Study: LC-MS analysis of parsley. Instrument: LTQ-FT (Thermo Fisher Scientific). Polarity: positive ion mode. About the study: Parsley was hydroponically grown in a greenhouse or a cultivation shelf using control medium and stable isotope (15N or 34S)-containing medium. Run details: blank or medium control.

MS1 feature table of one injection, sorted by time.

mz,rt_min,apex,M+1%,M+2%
630.459,101.69,7.8e3,-,-
510.490,101.69,7.6e3,-,-
588.410,101.69,7.2e3,-,-
496.276,101.73,1.1e4,-,-
666.584,101.73,8.3e3,-,-
552.302,101.73,7.8e3,-,-
574.469,101.73,7.7e3,-,-
566.353,101.73,6.3e3,-,-
644.385,101.73,5.7e3,-,-
642.370,101.76,9.3e3,-,-
546.313,101.76,8.8e3,-,-
745.544,101.76,6.7e3,-,-
459.302,101.80,1.1e4,-,-
519.712,101.80,1.1e4,69,-
1252.155,101.80,9.3e3,-,-
592.334,101.80,8.5e3,-,-
684.542,101.80,8.4e3,-,-
588.484,101.80,7.9e3,-,-
716.231,101.80,7.4e3,-,-
652.355,101.80,7.2e3,-,-
668.178,101.80,7.2e3,-,-
548.344,101.80,6.1e3,-,-
668.583,101.80,5.9e3,-,-
315.725,101.83,1.1e4,-,-
588.447,101.83,1.1e4,-,-
517.470,101.83,1.0e4,-,-
562.512,101.83,9.1e3,-,-
622.381,101.83,8.8e3,-,-
364.196,101.83,7.8e3,-,-
505.385,101.83,7.7e3,-,-
504.353,101.83,6.5e3,-,-
744.600,101.83,5.9e3,-,-
610.540,101.83,5.7e3,-,-
640.479,101.83,5.5e3,-,-
670.713,101.87,7.6e3,-,-
794.440,101.87,7.0e3,-,-
488.359,101.87,5.9e3,-,-
656.547,101.90,1.0e4,-,-
474.270,101.90,9.6e3,-,-
519.337,101.90,9.5e3,-,-
